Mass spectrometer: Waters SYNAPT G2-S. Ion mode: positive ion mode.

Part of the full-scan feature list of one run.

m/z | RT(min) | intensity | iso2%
248.112 | 8.38 | 4.2e3 | -
254.102 | 8.38 | 3.8e3 | -
226.107 | 8.40 | 2.9e3 | -
124.087 | 8.40 | 2.4e3 | -
527.156 | 8.42 | 9.4e3 | 7
543.130 | 8.42 | 7.9e3 | 10
325.112 | 8.43 | 1.3e4 | 5
473.175 | 8.43 | 1.2e4 | 5
332.156 | 8.43 | 5.8e3 | -
145.050 | 8.43 | 5.0e3 | -
343.123 | 8.43 | 4.6e3 | 5
274.102 | 8.43 | 2.6e3 | -
163.060 | 8.45 | 8.5e3 | 3
319.149 | 8.45 | 3.0e3 | -
695.232 | 8.47 | 4.7e3 | 5
191.066 | 8.47 | 4.6e3 | -
145.061 | 8.47 | 2.2e3 | -
248.113 | 8.49 | 4.4e3 | -
522.201 | 8.52 | 2.5e3 | -
707.994 | 8.63 | 8.6e3 | 28
593.001 | 8.63 | 6.7e3 | 23
478.008 | 8.63 | 3.3e3 | 19
363.015 | 8.63 | 2.9e3 | -
822.987 | 8.65 | 5.0e3 | 29
248.021 | 8.65 | 3.5e3 | -
309.165 | 8.77 | 2.5e3 | -
295.149 | 8.90 | 2.8e3 | -
203.150 | 8.92 | 4.1e4 | -
333.140 | 8.92 | 1.6e4 | -
116.071 | 8.92 | 2.5e3 | -
158.129 | 8.92 | 2.2e3 | -
353.112 | 8.95 | 3.7e3 | -
319.160 | 8.99 | 2.8e3 | -
279.685 | 8.99 | 2.7e3 | -
239.138 | 8.99 | 2.7e3 | -
112.051 | 8.99 | 2.4e3 | -
130.086 | 9.01 | 2.6e4 | 1
225.123 | 9.02 | 6.0e4 | 1
428.175 | 9.07 | 5.4e3 | -
410.164 | 9.07 | 3.1e3 | -
399.143 | 9.07 | 2.9e3 | -
250.093 | 9.09 | 3.3e3 | -
247.139 | 9.11 | 3.0e3 | -
219.133 | 9.13 | 3.1e3 | -
180.088 | 9.19 | 2.4e3 | -
837.293 | 9.21 | 4.0e3 | 10
291.154 | 9.27 | 5.2e3 | -
348.139 | 9.27 | 4.8e3 | -
309.165 | 9.29 | 7.3e3 | -
526.124 | 9.31 | 2.2e3 | -
469.103 | 9.34 | 5.4e3 | -
262.139 | 9.46 | 7.0e3 | -
332.330 | 9.47 | 3.7e4 | 3
304.299 | 9.47 | 8.0e3 | 4
254.101 | 9.47 | 4.9e3 | -
360.361 | 9.47 | 3.6e3 | -
297.143 | 9.49 | 1.1e5 | 2
469.104 | 9.49 | 1.1e4 | 9
226.107 | 9.53 | 5.0e3 | -
242.160 | 9.54 | 3.4e3 | -
205.118 | 9.54 | 2.8e3 | -
215.017 | 9.59 | 4.4e3 | -
423.006 | 9.61 | 1.0e4 | 6
230.981 | 9.61 | 3.7e3 | -
404.996 | 9.66 | 3.8e3 | -
444.977 | 9.68 | 9.9e3 | 20
637.002 | 9.68 | 7.6e3 | 24
312.977 | 9.68 | 6.8e3 | -
166.035 | 9.68 | 5.0e3 | -
436.987 | 9.68 | 4.1e3 | -
426.002 | 9.68 | 3.0e3 | -
532.999 | 9.68 | 2.9e3 | -
437.987 | 9.68 | 2.8e3 | -
329.989 | 9.68 | 2.8e3 | -
418.013 | 9.68 | 2.4e3 | -
407.029 | 9.71 | 7.7e4 | 15
389.019 | 9.71 | 3.1e4 | 16
813.050 | 9.71 | 9.6e3 | 42
301.039 | 9.71 | 8.1e3 | 19
371.008 | 9.71 | 7.4e3 | 22
194.030 | 9.71 | 5.6e3 | -
150.040 | 9.71 | 4.1e3 | -
525.512 | 9.71 | 4.0e3 | -
658.972 | 9.71 | 3.8e3 | 41
239.040 | 9.71 | 3.5e3 | -
829.028 | 9.71 | 3.2e3 | 25
127.024 | 9.71 | 3.0e3 | -
195.014 | 9.71 | 2.8e3 | -
543.985 | 9.71 | 2.5e3 | -
544.985 | 9.71 | 2.4e3 | -
639.998 | 9.71 | 2.4e3 | -
621.024 | 9.73 | 4.5e4 | 35
835.020 | 9.73 | 1.5e4 | 63
643.995 | 9.73 | 1.3e4 | -
276.026 | 9.73 | 1.1e4 | -
277.023 | 9.73 | 9.4e3 | -
213.024 | 9.73 | 9.4e3 | -
632.009 | 9.73 | 3.9e3 | -
644.494 | 9.73 | 3.7e3 | -
345.029 | 9.73 | 3.2e3 | -
642.994 | 9.74 | 1.8e4 | -
838.020 | 9.74 | 3.7e3 | 15
643.494 | 9.74 | 3.5e3 | -
510.989 | 9.74 | 2.8e3 | 65
489.026 | 9.74 | 2.4e3 | 36
428.999 | 9.76 | 5.7e4 | 30
644.993 | 9.76 | 1.1e4 | 14
171.014 | 9.76 | 1.1e4 | 16
169.035 | 9.76 | 7.0e3 | -
429.499 | 9.76 | 6.6e3 | -
185.029 | 9.76 | 6.1e3 | 18
536.996 | 9.76 | 5.5e3 | -
526.974 | 9.76 | 5.5e3 | -
535.996 | 9.76 | 4.8e3 | -
525.011 | 9.76 | 4.4e3 | -
410.988 | 9.76 | 4.3e3 | -
430.498 | 9.76 | 3.7e3 | -
322.001 | 9.76 | 3.3e3 | -
357.015 | 9.76 | 2.9e3 | -
739.007 | 9.76 | 2.5e3 | -
526.512 | 9.76 | 2.4e3 | -
275.024 | 9.78 | 6.1e4 | -
297.995 | 9.78 | 3.9e3 | -
109.014 | 9.78 | 2.6e3 | -
215.020 | 9.78 | 2.5e3 | -
740.970 | 9.78 | 2.2e3 | -
141.040 | 9.81 | 3.9e3 | -
323.001 | 9.81 | 2.6e3 | -
527.976 | 9.81 | 2.1e3 | -
296.993 | 9.83 | 1.0e4 | -
256.030 | 9.83 | 5.9e3 | -
298.992 | 9.83 | 3.6e3 | -
124.024 | 9.86 | 1.1e4 | -
175.119 | 9.86 | 5.9e3 | -
101.009 | 9.86 | 3.4e3 | -
143.031 | 9.95 | 2.6e3 | -
523.160 | 10.06 | 2.5e3 | 21
189.160 | 10.08 | 3.2e4 | 1
331.135 | 10.08 | 2.6e3 | -
130.086 | 10.11 | 1.5e4 | -
678.211 | 10.13 | 2.7e3 | -
787.172 | 10.13 | 2.5e3 | -
684.253 | 10.15 | 4.4e4 | 6
325.112 | 10.15 | 3.4e4 | 3
505.174 | 10.15 | 3.2e4 | 4
487.164 | 10.15 | 1.5e4 | 5
689.205 | 10.15 | 1.4e4 | 6
163.060 | 10.15 | 9.8e3 | -
705.182 | 10.15 | 7.9e3 | 11
343.122 | 10.15 | 4.1e3 | -
145.049 | 10.15 | 2.2e3 | -
813.331 | 10.17 | 2.2e3 | -
309.165 | 10.20 | 1.3e5 | 2
225.123 | 10.20 | 3.3e4 | 2
273.144 | 10.20 | 3.0e4 | 2
291.154 | 10.20 | 2.9e4 | 2
128.071 | 10.20 | 6.1e3 | -
255.133 | 10.20 | 3.0e3 | -
319.160 | 10.22 | 3.7e3 | -
373.243 | 10.22 | 2.8e3 | -
246.181 | 10.35 | 4.7e3 | -
151.626 | 10.40 | 4.7e4 | -
128.623 | 10.40 | 2.8e3 | -
243.170 | 10.42 | 1.7e4 | -
302.243 | 10.42 | 8.1e3 | -
188.176 | 10.47 | 4.4e3 | -
357.249 | 10.51 | 1.1e4 | 4
175.144 | 10.62 | 3.9e3 | -
226.107 | 11.07 | 4.9e3 | -
254.102 | 11.12 | 3.0e3 | -
297.144 | 11.17 | 1.2e5 | -
360.361 | 11.22 | 3.2e3 | -
206.151 | 11.27 | 2.9e3 | -
299.149 | 11.27 | 2.1e3 | -
288.227 | 11.29 | 2.1e3 | -
846.305 | 11.37 | 6.3e3 | 10
471.217 | 11.47 | 2.4e3 | 8
627.198 | 11.62 | 2.5e3 | -
305.302 | 11.66 | 2.4e3 | -
297.144 | 13.84 | 6.9e4 | 2
188.176 | 13.86 | 3.6e3 | -
171.149 | 13.86 | 3.4e3 | -
227.007 | 17.32 | 2.9e3 | -
225.009 | 17.38 | 8.2e3 | -
124.024 | 17.45 | 1.5e4 | -
142.035 | 17.45 | 3.6e3 | -
226.010 | 17.47 | 2.7e3 | -
126.022 | 17.85 | 2.2e3 | -
285.041 | 17.97 | 2.4e3 | -
240.986 | 18.19 | 1.2e4 | -
242.984 | 18.26 | 2.2e3 | -
143.030 | 18.36 | 4.1e3 | -
256.964 | 18.86 | 9.4e3 | -
140.002 | 19.70 | 2.3e3 | -
